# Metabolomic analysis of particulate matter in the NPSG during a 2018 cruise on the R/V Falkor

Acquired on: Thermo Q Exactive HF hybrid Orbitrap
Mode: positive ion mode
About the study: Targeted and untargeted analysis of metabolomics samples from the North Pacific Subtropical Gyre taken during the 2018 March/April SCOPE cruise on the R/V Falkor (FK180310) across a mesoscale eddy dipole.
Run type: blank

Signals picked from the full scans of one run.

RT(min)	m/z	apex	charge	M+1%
0.06	61.029	1.9e6	-	-
0.06	71.050	8.9e5	1	5
0.09	98.072	3.5e6	-	-
0.09	124.087	3.3e6	-	-
0.09	83.061	3.1e6	-	-
0.09	231.116	9.8e5	-	-
0.09	74.061	7.8e5	-	-
0.09	60.045	4.6e5	-	-
0.09	85.077	4.4e5	-	-
0.09	72.045	3.9e5	-	-
0.09	86.061	3.7e5	-	-
0.11	84.056	9.1e6	-	-
0.11	99.056	3.1e6	-	-
0.11	126.066	1.7e6	-	-
0.11	112.051	1.2e6	-	-
0.11	84.045	1.2e6	-	-
0.11	113.071	8.6e5	-	-
0.11	81.045	8.6e5	-	-
0.11	68.050	5.1e5	-	-
0.11	101.071	4.0e5	-	-
0.13	74.097	3.1e7	1	5
0.13	111.092	6.8e6	-	-
0.13	113.108	2.3e6	-	-
0.13	88.076	1.8e6	-	-
0.13	72.081	1.6e6	-	-
0.13	115.123	1.4e6	-	-
0.13	139.123	1.2e6	-	-
0.13	96.081	6.8e5	-	-
0.13	97.076	6.6e5	-	-
0.13	101.108	5.3e5	-	-
0.13	99.092	5.1e5	-	-
0.13	87.092	4.2e5	-	-
0.13	178.986	4.1e5	-	-
0.13	100.113	3.5e5	-	-
0.13	116.107	3.0e5	-	-
0.14	341.103	1.2e6	1	6
0.14	82.014	7.3e5	-	-
0.14	100.025	5.9e5	-	-
0.16	296.046	9.9e6	1	4
0.16	269.035	1.1e6	-	-
0.16	122.006	3.6e5	-	-
0.99	338.342	2.1e6	-	-
1.08	282.279	7.6e5	1	21
1.30	276.196	3.6e5	-	-
1.30	272.970	3.4e5	-	-
1.59	149.023	7.4e5	1	9
1.68	217.107	3.4e5	-	-
1.71	255.159	3.1e5	-	-
1.73	98.985	8.9e5	-	-
1.73	211.109	3.6e5	-	-
1.81	432.280	3.7e5	1	17
1.84	388.254	5.8e5	1	20
1.85	190.032	3.8e5	-	-
1.88	344.228	9.3e5	1	14
1.90	211.133	3.4e5	-	-
1.93	300.201	7.9e5	1	11
1.93	283.175	4.3e5	-	-
1.98	226.180	4.9e5	1	14
1.98	244.191	3.4e5	-	-
2.01	239.149	9.4e5	1	11
2.01	188.958	5.3e5	-	-
2.01	256.175	3.7e5	-	-
2.01	147.931	3.1e5	-	-
2.02	397.912	7.6e5	-	-
2.02	399.911	7.2e5	-	-
2.02	190.957	5.1e5	-	-
2.04	100.076	8.5e5	1	6
2.07	226.144	3.1e5	-	-
2.08	114.092	1.4e6	1	7
2.08	186.112	4.3e5	-	-
2.10	195.123	9.4e5	1	9
2.15	138.091	3.5e6	1	9
2.15	111.081	8.8e5	1	9
2.15	118.065	7.2e5	-	-
2.15	109.101	6.2e5	1	9
2.15	137.096	5.6e5	-	-
2.15	227.175	5.6e5	-	-
2.15	155.107	3.8e5	-	-
2.15	218.139	3.4e5	-	-
2.16	307.117	7.6e6	1	18
2.16	123.081	2.2e6	-	-
2.16	169.086	1.5e6	1	10
2.16	97.065	1.3e6	-	-
2.16	183.102	1.1e6	1	13
2.16	95.086	8.0e5	1	9
2.16	227.128	6.8e5	1	14
2.16	109.065	6.6e5	-	-
2.16	165.091	5.5e5	1	10
2.16	115.076	5.4e5	-	-
2.16	91.055	5.1e5	-	-
2.16	139.075	5.0e5	-	-
2.16	121.101	4.4e5	-	-
2.16	286.128	4.3e5	-	-
2.16	202.180	4.2e5	-	-
2.16	141.091	4.0e5	-	-
2.16	153.091	3.8e5	-	-
2.16	339.243	3.8e5	-	-
2.16	119.086	3.6e5	-	-
2.16	171.102	3.6e5	-	-
2.16	169.049	3.2e5	-	-
2.16	201.112	3.1e5	-	-
2.16	167.107	3.1e5	-	-
2.18	239.139	9.5e5	1	12
2.18	132.102	5.7e5	-	-
2.18	110.072	3.5e5	-	-
2.18	127.075	3.4e5	-	-
2.18	125.071	3.2e5	-	-
2.18	112.076	3.1e5	-	-
2.19	124.087	9.5e5	1	6
2.19	151.096	4.4e5	-	-
2.19	125.082	3.2e5	-	-
2.24	152.071	9.8e5	1	8
2.24	98.072	6.3e5	-	-
2.24	101.071	3.1e5	-	-
2.35	182.118	1.0e6	1	11
2.35	200.128	3.8e5	-	-
2.41	166.046	3.1e5	1	11
2.44	72.081	3.5e5	-	-
2.65	312.040	2.2e6	-	-
2.68	168.096	3.1e5	-	-
3.05	144.982	2.5e6	1	4
3.05	353.936	6.6e5	-	-
3.30	250.988	1.3e7	-	-
3.30	122.097	3.4e6	1	9
3.31	265.003	9.1e5	-	-
3.39	150.112	7.1e5	1	7
3.40	98.072	6.2e5	-	-
3.43	171.084	2.3e6	1	7
3.43	153.074	1.6e6	1	8
3.65	139.050	5.4e5	-	-
3.66	121.040	8.2e5	-	-
3.69	339.345	5.2e5	-	-
3.91	268.104	4.1e5	-	-
3.91	273.089	3.9e5	1	12
4.12	268.014	9.5e5	-	-
4.12	388.036	7.7e5	1	8
4.15	138.056	4.2e7	1	5
4.15	139.053	5.5e5	-	-
4.15	136.062	5.4e5	-	-
4.17	137.059	6.0e5	-	-
4.21	92.037	1.3e6	-	-
4.47	223.977	3.2e5	-	-
4.98	181.102	1.0e6	1	7
5.14	61.040	1.5e6	-	-
5.63	118.123	4.9e5	-	-
5.91	138.056	3.6e5	-	-
5.96	127.073	2.2e6	1	3
6.02	184.064	4.2e6	1	5
6.06	117.049	1.2e7	1	2
6.06	116.052	3.0e5	-	-
6.32	181.011	3.5e7	1	3
6.38	180.008	6.4e5	-	-
6.50	124.100	2.5e7	-	-
6.50	118.086	7.7e6	1	6
6.50	204.123	6.1e5	1	9
6.52	123.097	6.2e5	-	-
6.73	133.099	5.6e5	-	-
6.87	168.065	3.9e5	1	9
6.87	139.143	3.2e5	-	-
7.08	138.055	6.0e5	1	9
7.10	153.077	1.2e6	1	6
7.40	155.054	7.7e6	1	4
7.45	190.107	3.2e5	-	-
7.56	62.061	6.2e6	-	-
7.56	104.071	1.4e6	-	-
7.56	171.113	1.0e6	-	-
7.56	87.092	4.2e5	-	-
7.56	101.071	3.2e5	-	-
7.60	94.546	3.1e5	-	-
7.65	236.149	6.1e6	1	10
7.66	121.032	1.1e6	1	6
7.72	122.081	2.2e6	1	4
7.78	139.050	7.6e5	-	-
7.92	212.095	3.0e6	-	-
8.00	80.132	3.3e5	-	-
8.01	126.137	8.6e5	1	7
8.09	155.081	4.0e5	-	-
8.18	194.118	3.5e5	1	15
8.19	106.087	1.1e6	1	5
8.24	116.071	2.0e6	1	5
8.25	122.108	1.1e6	-	-
8.28	123.115	4.4e6	1	6
8.30	186.954	1.1e6	-	-
8.30	77.110	4.0e5	-	-
8.33	227.980	1.8e6	1	11
8.33	225.982	1.6e6	-	-
8.34	184.956	1.0e6	-	-
8.34	204.964	3.6e5	-	-
8.36	202.966	3.2e5	-	-
8.45	94.546	3.4e5	-	-
8.54	100.025	1.5e6	-	-
8.54	142.052	5.3e5	-	-
8.56	82.014	2.2e6	-	-
8.59	94.547	3.6e5	-	-
8.60	164.067	1.0e7	1	11
8.60	141.051	4.3e6	1	4
8.60	139.018	1.4e6	-	-
8.60	313.000	3.5e5	-	-
8.62	143.082	1.5e6	-	-
8.66	166.046	8.6e5	-	-
